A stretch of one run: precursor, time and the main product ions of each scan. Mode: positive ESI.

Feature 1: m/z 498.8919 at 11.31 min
139.1123(75)
158.9639(191)
226.9512(1000)
257.1043(74)
273.9389(62)
294.9363(74)
359.1986(83)
362.1958(74)
362.9236(285)
375.0834(62)
429.1588(71)
455.3123(149)
456.3156(133)
457.3147(81)
459.3341(71)
495.5576(113)
495.9709(62)
496.8368(62)

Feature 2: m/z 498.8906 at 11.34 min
156.9879(121)
158.9625(206)
171.0682(80)
184.8872(61)
218.0907(63)
226.9510(1000)
227.9494(74)
242.1957(68)
261.1315(66)
265.9614(62)
430.9672(62)
455.3154(224)
456.3220(220)
457.2686(61)
458.9458(61)
496.3134(70)
496.5429(92)
497.3307(108)

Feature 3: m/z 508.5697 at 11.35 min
97.1003(220)
177.1101(187)
216.9255(183)
229.1064(199)
254.2821(183)
270.3151(183)
304.9762(187)
317.0311(199)
344.6623(195)
349.2774(195)
365.1110(179)
371.1619(319)
393.0900(179)
437.2400(212)
441.2978(502)
462.2227(187)
469.3279(1000)
470.3295(639)

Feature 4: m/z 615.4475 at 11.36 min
100.0640(100)
109.0607(110)
203.1435(112)
205.1198(96)
218.1632(108)
226.9539(175)
227.1409(480)
295.1685(133)
341.2086(121)
415.3165(133)
416.3205(171)
480.2576(98)
481.2628(152)
483.3794(247)
484.4005(129)
553.3535(102)
612.6589(102)
613.3396(1000)

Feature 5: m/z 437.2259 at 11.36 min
184.8816(218)
184.9113(213)
216.9194(246)
232.9871(227)
303.9792(232)
315.1554(360)
320.8714(393)
321.1543(204)
362.3095(237)
362.7112(232)
366.3093(199)
369.2059(223)
371.1584(284)
375.2724(194)
377.1793(223)
406.2219(194)
434.2847(1000)
435.2142(289)

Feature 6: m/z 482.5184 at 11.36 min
133.0030(127)
157.1014(132)
192.1853(164)
229.2326(129)
256.2627(296)
257.2672(207)
277.9091(127)
307.1134(135)
321.2578(140)
325.1575(135)
396.1375(159)
441.2975(997)
442.2946(280)
463.5022(137)
479.2463(129)
480.2861(129)
480.3202(135)
480.5141(1000)

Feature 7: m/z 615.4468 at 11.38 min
140.8733(92)
158.9650(97)
177.0906(99)
187.1121(103)
201.1259(99)
273.1483(92)
311.2102(108)
349.1756(97)
363.3321(90)
415.3159(333)
483.3864(181)
484.3822(122)
491.9317(92)
582.3488(90)
583.4208(173)
613.3406(542)
613.4367(108)
615.4550(1000)

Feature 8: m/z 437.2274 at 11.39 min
121.0970(66)
149.0259(61)
215.0529(58)
307.1873(68)
316.6579(57)
320.8560(84)
327.2090(67)
328.2069(61)
333.2302(61)
358.1990(62)
367.2393(105)
371.1644(119)
402.2637(58)
409.1703(49)
434.2833(68)
435.2310(62)
435.2876(136)
437.2337(1000)

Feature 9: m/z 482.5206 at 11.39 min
174.9441(154)
186.0845(147)
188.1015(150)
212.2342(175)
231.1433(143)
231.1765(147)
232.1337(147)
254.3034(154)
256.2660(147)
268.3055(143)
284.2899(154)
315.1845(150)
315.3030(143)
397.1392(178)
441.2946(1000)
442.3063(241)
480.2755(262)
480.5115(874)

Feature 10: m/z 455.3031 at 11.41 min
90.9736(69)
141.1334(91)
287.0464(65)
300.2191(69)
352.2880(68)
353.2863(62)
385.2304(69)
389.1809(88)
413.2635(97)
419.2600(64)
445.1231(65)
449.8169(68)
452.2471(78)
452.3953(71)
452.5183(1000)
453.2787(71)
453.4384(68)
453.5201(442)

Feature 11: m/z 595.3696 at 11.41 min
111.1236(74)
158.9614(103)
201.0851(69)
226.9523(259)
233.1844(75)
282.3123(66)
284.3185(66)
331.1705(93)
341.2057(71)
362.9313(113)
430.9125(75)
492.5469(77)
525.2881(147)
527.2914(85)
592.3707(70)
593.3656(99)
593.4121(102)
595.3765(1000)

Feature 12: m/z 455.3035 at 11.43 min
175.0132(106)
209.1959(83)
227.1375(95)
253.0649(97)
287.0436(83)
290.1607(91)
295.1140(87)
315.1631(89)
321.8576(93)
322.2361(93)
327.1525(102)
413.2639(137)
420.7372(85)
452.5177(1000)
453.2393(116)
453.3167(166)
453.5238(998)
453.7823(91)

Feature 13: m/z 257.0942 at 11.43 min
130.0816(645)
136.0708(742)
179.0458(613)
189.0477(645)
212.0465(790)
239.1517(839)
255.1870(1000)
255.2286(645)

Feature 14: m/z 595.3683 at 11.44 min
175.1369(280)
184.1680(263)
195.1293(274)
226.9538(1000)
251.1311(286)
255.9381(366)
294.9431(257)
313.1804(263)
325.9585(274)
362.9291(343)
472.3058(257)
492.5453(406)
494.3817(263)
524.8286(263)
526.2952(274)
527.3185(280)
555.7910(314)
592.6057(309)

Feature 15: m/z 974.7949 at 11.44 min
158.9638(192)
206.8996(95)
226.9501(1000)
226.9876(93)
256.9624(99)
265.9622(99)
294.9434(132)
308.2098(97)
344.8986(93)
362.9269(211)
363.9368(198)
430.9161(123)
457.3110(99)
545.4475(97)
566.9036(121)
702.8635(298)
770.8851(166)
804.8427(109)

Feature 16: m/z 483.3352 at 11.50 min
155.1446(84)
177.1098(84)
225.1264(75)
225.1683(72)
226.1309(77)
226.9456(79)
254.2847(79)
349.1843(75)
441.2942(532)
442.2990(185)
445.3423(77)
448.2574(87)
479.8090(73)
480.5169(112)
481.2632(1000)
481.3375(131)
481.3669(101)
481.5455(77)

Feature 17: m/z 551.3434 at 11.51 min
130.1565(413)
243.9455(496)
252.1635(413)
254.2820(396)
265.9659(619)
269.3016(396)
283.1090(421)
296.3324(611)
298.3420(545)
312.9198(479)
313.1804(587)
385.1835(438)
479.2512(421)
481.2592(595)
483.2773(396)
509.3388(438)
537.0029(463)
549.3860(1000)

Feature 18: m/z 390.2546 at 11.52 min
120.9923(344)
149.0233(576)
167.0368(464)
171.0577(360)
183.0813(320)
184.8926(288)
221.1371(328)
227.1555(296)
261.1218(344)
333.2858(312)
346.3082(392)
347.9322(288)
349.0616(304)
351.1953(368)
371.2226(1000)
387.2133(360)
388.2373(304)

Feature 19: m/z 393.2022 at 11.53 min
125.1049(320)
149.0230(367)
158.9643(453)
226.9526(1000)
232.0922(305)
306.1277(289)
317.2508(352)
341.1687(336)
350.0813(352)
351.1619(430)
390.2708(203)
390.3614(336)
391.1522(328)
391.2002(359)
391.2650(312)
391.3165(422)

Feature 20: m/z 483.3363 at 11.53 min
136.1197(80)
159.0784(73)
205.0785(101)
225.1343(73)
226.9471(121)
241.1747(74)
254.2874(152)
255.2891(140)
265.9614(138)
302.1608(74)
440.9897(89)
441.2968(360)
442.2990(136)
443.4295(74)
480.5143(121)
481.2630(1000)
481.3660(108)
481.5199(138)

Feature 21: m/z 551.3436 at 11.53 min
90.9758(390)
147.1255(439)
159.9732(390)
199.0969(471)
226.9504(723)
264.9368(406)
282.3142(553)
287.1441(610)
349.2216(423)
371.1823(488)
432.2944(398)
465.2528(439)
465.5231(488)
481.2592(1000)
548.5761(610)
548.6176(463)
549.3398(406)
549.3846(512)

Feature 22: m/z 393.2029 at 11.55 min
103.0342(312)
113.1321(312)
149.0222(411)
158.9637(1000)
162.9977(312)
199.0912(369)
222.1148(298)
226.9487(617)
257.1143(383)
277.1297(362)
309.1084(284)
317.1550(262)
390.2606(220)
391.1845(298)
391.2136(333)
391.2690(298)

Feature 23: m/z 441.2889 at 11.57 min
155.0847(340)
170.9973(261)
188.2327(315)
192.1160(291)
206.1954(303)
217.1095(285)
243.7459(255)
276.1035(261)
289.1303(340)
371.1519(358)
373.2525(333)
373.9814(261)
376.3172(267)
421.2832(267)
438.2382(1000)
438.5060(534)
439.2668(782)
439.5076(436)

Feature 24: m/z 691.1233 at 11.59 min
129.9905(455)
224.0671(761)
226.0480(587)
226.9472(1000)
281.0450(835)
283.0528(488)
301.0680(430)
311.2939(546)
341.2815(504)
357.0682(447)
372.1056(579)
374.1089(777)
419.9282(554)
667.7682(463)
688.1931(620)
688.4675(430)
689.4622(421)
689.5164(736)

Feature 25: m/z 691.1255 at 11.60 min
207.0312(510)
223.0625(894)
225.0510(828)
226.9504(635)
257.0972(649)
265.9655(556)
283.0600(563)
299.0756(861)
372.1000(742)
373.0981(549)
429.0921(543)
687.1836(523)
688.1749(1000)
689.1741(874)
689.3931(755)
689.4586(742)
689.5076(821)
689.5627(583)

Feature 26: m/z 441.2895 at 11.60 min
167.0438(58)
213.0727(53)
286.3112(58)
300.1287(58)
304.9644(46)
370.2723(57)
371.1653(52)
372.1818(51)
379.2912(49)
385.2990(58)
423.1554(61)
438.2389(190)
438.4998(71)
439.2365(69)
439.2659(74)
439.3524(77)
439.5128(89)
441.2950(1000)

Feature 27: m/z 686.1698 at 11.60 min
167.0644(210)
207.0284(258)
223.0631(332)
225.0435(246)
226.0401(204)
267.0004(184)
281.0539(304)
297.0869(246)
299.0601(642)
355.0708(612)
356.0690(214)
371.1029(764)
372.1040(308)
373.0843(198)
429.0915(292)
683.4325(1000)
684.4372(556)
686.1750(326)

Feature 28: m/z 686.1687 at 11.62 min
207.0300(128)
223.0653(281)
225.0418(171)
226.9514(253)
243.9415(96)
281.0508(108)
297.0889(205)
299.0660(108)
355.0709(202)
357.0661(99)
371.0973(335)
372.1005(147)
373.0980(114)
419.1453(95)
429.0851(160)
683.4325(1000)
684.4387(565)
686.1786(397)

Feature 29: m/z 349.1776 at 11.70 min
129.9813(217)
158.9673(212)
161.9115(217)
194.7869(255)
202.1403(239)
210.9749(201)
214.9682(245)
226.9508(196)
310.9714(190)
321.3889(196)
325.1423(359)
329.2171(212)
331.2531(212)
345.9071(196)
346.3112(223)
347.1284(407)
347.1668(1000)
347.2528(642)

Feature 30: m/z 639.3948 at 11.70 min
119.0974(583)
147.0405(726)
156.0725(607)
200.0998(583)
203.0638(607)
219.1344(715)
226.9532(1000)
227.9562(738)
243.9539(631)
255.2913(643)
265.9636(571)
283.2634(905)
311.3038(595)
455.3028(690)
521.5402(571)
569.3130(917)
637.3444(738)
637.7198(583)

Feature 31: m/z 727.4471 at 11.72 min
134.9999(106)
226.9523(192)
252.8722(150)
261.2654(102)
272.9673(119)
315.2251(102)
371.3033(106)
387.2156(161)
391.9409(113)
417.0494(121)
485.7802(144)
538.8793(113)
654.4323(104)
685.4342(551)
686.4333(253)
687.4363(113)
725.4728(125)
727.4577(1000)

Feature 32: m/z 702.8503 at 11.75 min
135.0047(129)
158.9640(512)
226.9516(1000)
227.9548(147)
261.1179(129)
294.9389(149)
299.0889(118)
362.9257(314)
430.9152(976)
431.9048(270)
498.9026(247)
551.3228(143)
566.8961(330)
639.4050(143)
699.4578(134)
699.5344(129)
700.4158(145)
700.5012(185)

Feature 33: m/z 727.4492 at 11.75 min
133.1061(51)
158.9599(71)
158.9775(49)
191.0308(49)
201.1176(51)
226.7772(53)
226.9518(117)
229.1388(49)
252.8771(61)
265.9626(49)
371.2195(55)
378.9005(58)
592.8270(50)
685.4321(1000)
686.4381(528)
687.4332(177)
723.4907(74)
727.4600(955)

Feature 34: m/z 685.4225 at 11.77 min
226.9515(144)
228.1612(56)
285.0105(43)
305.2087(47)
311.2987(47)
322.1501(44)
345.0210(46)
362.9226(47)
371.2570(61)
447.9191(46)
552.3259(49)
665.4719(43)
681.4280(47)
681.5082(58)
682.4490(65)
682.7368(57)
683.4361(1000)
683.6215(53)

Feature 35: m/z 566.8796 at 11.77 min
136.1140(111)
149.1162(99)
158.9643(430)
159.9755(115)
226.9511(1000)
229.1241(103)
254.2801(134)
284.2969(169)
294.9370(286)
321.1187(119)
362.9243(500)
404.1869(97)
430.9119(628)
431.9208(119)
520.5848(121)
533.3653(138)
563.6154(130)
565.3401(206)

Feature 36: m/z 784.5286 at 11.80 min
107.0723(189)
122.0953(1000)
123.1003(142)
184.8919(125)
226.9504(169)
326.0688(125)
362.9252(138)
430.9115(227)
495.2896(119)
498.8905(129)
515.8854(144)
583.8738(172)
664.4645(136)
770.8539(140)
781.1599(127)
781.5363(140)
781.8247(153)
782.1524(136)

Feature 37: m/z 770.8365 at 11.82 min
108.0797(262)
129.9860(99)
158.9643(175)
226.9498(1000)
362.9278(165)
430.9118(392)
431.9278(89)
448.2648(95)
498.9003(389)
566.8915(189)
634.8705(172)
671.4344(109)
701.4009(104)
702.8656(102)
739.5063(92)
767.5156(92)
767.7217(132)
768.7427(108)

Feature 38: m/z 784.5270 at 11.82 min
122.0955(1000)
123.0972(100)
123.1203(112)
172.1157(110)
173.0830(94)
226.9507(463)
243.9369(124)
309.2196(108)
419.2354(93)
430.9126(106)
447.9007(132)
513.3682(94)
538.3583(100)
587.3789(114)
668.1176(98)
717.4896(100)
739.7228(93)
781.5160(152)

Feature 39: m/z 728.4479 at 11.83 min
177.1200(30)
183.0647(26)
226.9492(56)
265.9691(26)
293.0555(27)
406.2695(28)
468.3213(26)
493.3325(28)
532.3815(26)
682.4812(34)
685.4349(1000)
686.4376(631)
687.0551(30)
687.4411(176)
688.4415(43)
726.3763(31)
726.4938(48)
726.7788(28)

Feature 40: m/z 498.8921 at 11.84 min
158.9656(229)
199.0630(54)
219.1009(481)
220.1033(58)
226.9511(1000)
227.9526(80)
255.2729(57)
320.8727(56)
333.1148(95)
362.9257(206)
388.8477(57)
425.2104(56)
430.9071(105)
455.3068(105)
456.3177(89)
457.1277(72)
496.5471(135)
497.2744(83)

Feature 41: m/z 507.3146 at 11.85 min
129.9839(381)
140.1636(397)
142.0524(429)
177.1149(373)
232.1252(381)
232.9763(373)
339.1165(381)
437.2372(873)
439.1533(413)
441.3003(1000)
443.2990(365)
469.3247(492)
493.5543(365)
504.5167(548)
505.3266(746)
505.3828(365)
505.5201(667)
505.5616(627)

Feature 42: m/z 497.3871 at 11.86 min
158.9633(95)
219.0984(1000)
220.1057(48)
226.9519(705)
227.9504(32)
276.0276(26)
294.9377(75)
362.9256(165)
363.9290(35)
430.9051(27)
455.3117(90)
456.3058(31)
457.1292(37)
494.5635(88)
495.2408(75)
495.2974(72)
495.5721(50)
495.8233(27)

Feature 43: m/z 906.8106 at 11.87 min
158.9634(175)
226.9520(1000)
243.9436(89)
284.2732(99)
294.9463(89)
319.2558(97)
362.9222(214)
430.9149(365)
516.2551(93)
519.2393(101)
566.8901(431)
606.2761(144)
634.8730(322)
702.8599(138)
727.9275(99)
770.8431(157)
903.5629(396)
904.5612(146)

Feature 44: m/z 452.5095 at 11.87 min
220.1050(88)
221.9156(74)
226.9541(76)
228.2782(111)
250.8374(80)
270.3092(90)
315.1267(74)
315.1515(72)
317.1046(74)
318.8932(78)
337.8492(76)
351.1479(72)
369.1367(74)
371.1659(141)
385.2334(88)
413.2699(211)
426.7171(84)
452.5161(1000)

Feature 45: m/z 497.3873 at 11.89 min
158.9621(208)
219.0999(345)
226.9521(1000)
229.0851(66)
239.8566(63)
254.1359(63)
255.2825(59)
271.3038(60)
320.8549(59)
358.1360(59)
362.9276(151)
430.9193(97)
455.3137(149)
457.3130(61)
494.5676(189)
495.3333(58)
495.5678(95)
495.8405(74)

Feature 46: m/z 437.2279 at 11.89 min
109.1002(437)
163.1450(393)
215.2578(321)
226.9454(366)
231.0925(321)
233.9785(321)
263.1385(339)
304.9655(384)
367.2355(402)
368.1781(339)
371.1576(732)
393.2949(357)
393.3379(500)
398.3747(411)
434.2941(1000)
434.3636(330)
435.2273(812)
435.2941(366)

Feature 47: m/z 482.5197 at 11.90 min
135.0027(239)
166.0890(249)
226.9484(177)
240.2667(230)
254.2811(460)
258.2821(230)
259.2789(196)
268.2997(215)
289.1952(225)
361.2422(220)
371.1703(187)
395.1796(191)
401.2516(235)
441.2981(1000)
442.2995(608)
464.5323(316)
473.2272(211)
480.5184(440)

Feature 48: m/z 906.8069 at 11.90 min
145.0328(89)
226.9507(1000)
294.9330(210)
362.9265(234)
363.9365(101)
430.9115(309)
431.9009(93)
498.8973(268)
505.2505(91)
520.2449(107)
566.8869(119)
575.2641(100)
634.8771(329)
702.8582(198)
770.8505(374)
818.5626(96)
903.5557(301)
904.5740(122)

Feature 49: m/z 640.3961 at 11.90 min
151.0716(571)
215.0856(571)
217.1041(594)
226.9512(956)
265.9654(714)
283.2643(506)
312.3003(682)
314.2482(670)
326.0661(714)
336.9310(539)
401.9391(637)
497.2758(836)
520.6195(506)
573.4140(539)
637.3354(660)
638.4250(506)
638.6072(1000)
638.6835(846)

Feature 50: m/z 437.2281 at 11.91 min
144.1022(225)
168.0390(219)
184.8913(287)
185.8926(230)
215.0947(225)
253.8826(219)
287.1450(247)
300.9776(219)
349.1995(275)
367.2170(242)
369.2143(264)
371.1614(230)
372.1667(264)
374.2637(247)
434.2870(736)
434.7600(242)
435.1668(214)
435.2959(1000)

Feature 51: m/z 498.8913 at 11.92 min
158.9641(156)
174.1561(53)
226.9518(1000)
265.9603(55)
294.9461(113)
362.9290(94)
363.9371(66)
430.9179(57)
441.2992(63)
455.3120(76)
456.3157(65)
495.5599(81)
496.3253(62)
496.5520(99)
496.8451(54)
497.2512(68)
497.2992(56)
497.3375(89)

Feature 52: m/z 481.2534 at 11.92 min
173.0784(151)
174.1246(167)
215.0888(163)
223.1067(151)
226.9548(254)
254.2848(151)
258.2762(325)
268.3067(183)
286.3074(179)
311.2334(155)
413.2626(190)
441.3002(1000)
442.3001(385)
464.5062(167)
464.5534(171)
478.1804(190)
478.4953(175)
479.2497(278)

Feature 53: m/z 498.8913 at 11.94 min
158.9646(90)
226.9527(1000)
227.9550(49)
254.2845(62)
265.9627(79)
294.9392(95)
362.9270(168)
430.9170(38)
434.2889(40)
455.3154(71)
456.3163(59)
463.2728(46)
496.3260(73)
496.5526(121)
497.2357(53)
497.2734(63)
497.3119(41)
497.3531(45)

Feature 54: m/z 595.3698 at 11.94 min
135.0050(315)
158.9703(279)
203.0900(267)
213.0184(291)
226.9484(739)
243.9454(267)
259.1308(291)
268.2933(309)
277.1567(327)
282.3137(448)
347.1752(267)
415.3173(291)
430.9073(291)
525.2873(1000)
526.2895(297)
526.3659(309)
579.5206(285)
593.8260(327)

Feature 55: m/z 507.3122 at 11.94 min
111.0483(515)
143.0647(445)
183.1377(535)
282.3091(434)
349.1767(424)
366.1419(616)
372.9669(485)
378.1386(424)
379.8316(424)
381.1709(485)
431.9755(424)
435.2301(515)
437.2391(1000)
496.3038(424)
504.5099(919)
505.2938(505)
505.4208(717)
505.5243(940)

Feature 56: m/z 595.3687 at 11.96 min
143.1597(275)
201.0499(282)
216.9191(323)
226.9491(1000)
254.1482(341)
259.1280(293)
268.2979(293)
282.3159(269)
287.1037(288)
321.0576(264)
492.5537(491)
509.2882(275)
518.0836(336)
525.2925(725)
547.2579(395)
550.5942(288)
593.3666(383)
593.4349(288)

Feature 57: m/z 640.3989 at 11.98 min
122.1022(144)
197.9776(116)
232.9048(116)
265.9606(142)
268.9810(121)
270.9822(114)
282.3220(133)
284.2661(154)
311.2954(140)
325.3689(126)
362.9382(137)
469.9464(126)
569.3070(147)
593.2877(160)
637.4603(119)
638.5853(130)
638.6896(144)
640.4072(1000)

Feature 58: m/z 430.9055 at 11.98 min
119.9066(27)
158.9635(192)
159.9666(37)
226.9522(1000)
227.9510(27)
228.9565(48)
259.1249(32)
311.2923(47)
320.8582(39)
362.9256(67)
428.2367(28)
428.2863(52)
428.7260(29)
428.8784(27)
429.1681(36)
429.2397(70)
429.2773(47)
429.3216(107)

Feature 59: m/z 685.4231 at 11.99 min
158.9701(54)
165.1284(102)
200.9588(60)
270.9759(87)
371.2582(54)
401.9393(56)
431.3465(59)
465.2302(59)
478.8188(60)
546.4418(60)
559.4274(64)
622.4902(54)
681.4788(59)
682.4688(56)
682.5052(68)
683.3298(89)
683.4332(1000)
683.5919(54)

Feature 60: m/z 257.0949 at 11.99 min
130.0860(530)
133.0860(621)
149.1186(1000)
171.0939(697)
178.0775(621)
189.0064(712)
190.8990(697)
213.1431(682)
217.8905(636)
229.0758(636)
239.1480(803)
241.1001(712)
255.1201(682)
255.1816(454)

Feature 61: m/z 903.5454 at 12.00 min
158.9659(118)
225.1590(106)
226.9512(1000)
265.9690(94)
362.9289(253)
443.2023(89)
492.2481(106)
498.8997(83)
505.2285(115)
521.2543(118)
539.2665(83)
566.8791(112)
575.2769(110)
606.2829(86)
634.8764(181)
661.3015(92)
702.8633(148)
770.8378(131)

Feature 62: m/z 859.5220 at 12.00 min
226.9521(577)
227.9507(122)
244.1006(106)
323.1008(106)
362.9346(217)
430.9235(106)
449.2981(118)
583.8820(111)
651.8630(131)
690.9589(118)
693.4633(140)
744.5322(120)
855.2017(143)
856.2092(455)
857.2151(385)
857.5617(238)
857.6580(156)
859.5343(1000)

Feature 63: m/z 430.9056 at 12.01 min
90.9777(51)
158.9644(167)
173.9722(49)
184.8884(56)
209.0435(50)
226.9517(1000)
227.0815(67)
294.9388(55)
311.3097(54)
312.3007(64)
320.8766(51)
367.1826(54)
384.1220(47)
428.2811(102)
429.2484(101)
429.2789(101)
429.3200(162)
429.3731(57)

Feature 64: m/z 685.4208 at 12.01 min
120.9836(68)
139.1172(66)
218.9233(65)
226.9505(145)
265.9629(63)
298.2884(78)
301.1515(65)
362.9248(63)
379.9190(66)
381.2630(83)
384.2313(63)
469.9268(82)
481.9010(65)
527.4262(66)
682.1999(65)
682.4991(69)
683.4324(1000)
683.5760(94)

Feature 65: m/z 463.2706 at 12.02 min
144.0759(236)
217.1924(180)
219.1118(176)
226.9515(1000)
239.1516(185)
260.9225(202)
270.3216(180)
293.1585(172)
306.0546(223)
329.2481(193)
331.1386(228)
390.2268(172)
393.2122(176)
394.2096(416)
424.9442(249)
452.2863(189)
461.3969(197)
461.4657(245)

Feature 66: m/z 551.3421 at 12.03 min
152.8281(215)
158.9678(206)
161.1279(206)
197.9807(242)
214.0945(210)
218.0788(210)
226.2538(388)
250.0505(247)
251.1945(215)
254.2820(361)
282.3147(584)
322.3468(201)
425.2172(206)
465.5303(201)
481.2638(1000)
498.4387(224)
520.3337(228)
549.4282(425)

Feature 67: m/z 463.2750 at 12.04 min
127.1498(256)
158.9665(306)
159.9756(394)
171.0602(256)
178.1229(275)
184.8898(275)
226.9492(1000)
227.9574(288)
287.1447(294)
291.1581(344)
294.9516(275)
312.1317(262)
393.2148(469)
394.2980(262)
426.2577(406)
461.2217(444)
461.2701(275)
461.3227(363)

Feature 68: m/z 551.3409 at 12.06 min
254.2831(566)
259.0733(418)
263.1697(1000)
265.9670(426)
284.2947(451)
295.1679(394)
297.1843(418)
298.1871(475)
298.3012(844)
327.2200(434)
481.2591(943)
482.2722(557)
503.2474(508)
504.2569(467)
520.5797(394)
549.3546(623)
549.4269(656)
549.5699(484)

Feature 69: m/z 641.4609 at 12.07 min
158.9640(109)
214.1143(77)
247.1286(65)
283.2603(67)
302.2151(65)
337.1690(66)
362.9285(69)
371.1574(65)
441.9332(66)
467.3008(67)
507.1389(65)
517.2319(73)
539.4045(74)
598.3976(69)
638.6682(78)
639.4072(1000)
639.5071(70)
641.4619(133)

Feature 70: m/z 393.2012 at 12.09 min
122.0934(594)
149.0212(547)
158.9617(844)
200.1338(813)
226.9506(625)
295.1679(625)
321.0966(828)
323.2184(750)
334.2338(813)
337.1288(625)
377.1940(813)
390.2476(500)
391.1974(750)
391.2738(1000)

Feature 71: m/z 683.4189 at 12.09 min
135.0001(573)
158.9695(781)
178.0932(549)
179.0719(695)
202.9930(732)
207.1080(805)
213.9483(683)
226.9468(927)
260.9313(720)
297.2881(561)
362.9152(720)
369.8862(561)
376.1666(610)
447.9065(549)
463.2057(732)
613.3439(561)
663.4716(598)
681.5485(1000)

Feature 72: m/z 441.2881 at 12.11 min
257.1425(432)
269.0758(463)
287.1544(463)
305.1598(537)
325.0531(505)
356.9276(463)
370.2426(495)
371.1622(737)
371.2312(474)
396.2678(558)
399.3281(463)
406.3459(474)
438.2390(674)
438.5086(1000)
439.1559(453)
439.2390(463)
439.2664(758)
439.3327(505)

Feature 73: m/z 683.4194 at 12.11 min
93.0890(535)
217.1009(465)
269.1509(456)
311.9308(404)
347.1635(421)
362.9222(825)
427.3218(439)
460.9432(395)
495.8554(421)
546.9637(404)
584.9219(483)
613.1362(430)
613.3417(1000)
639.5114(404)
648.4451(430)
679.4398(474)
681.4178(886)
681.5127(676)

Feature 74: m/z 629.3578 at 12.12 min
129.9929(596)
132.1001(643)
150.1263(655)
158.9650(619)
209.0804(631)
260.1349(524)
268.9615(571)
292.2249(583)
310.9755(560)
362.9331(977)
426.8900(560)
447.9027(858)
492.9173(643)
521.5865(607)
564.9763(548)
626.3862(810)
627.3632(1000)
627.4368(583)

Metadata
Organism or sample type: Cyanobacteria
Acquired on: maXis
Study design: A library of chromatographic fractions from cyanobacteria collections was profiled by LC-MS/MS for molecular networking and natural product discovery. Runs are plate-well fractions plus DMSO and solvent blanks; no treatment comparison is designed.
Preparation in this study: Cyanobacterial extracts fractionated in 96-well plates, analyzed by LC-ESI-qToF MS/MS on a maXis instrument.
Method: LC-ESI-qToF MS/MS, maXis
Study: Cyanobacteria
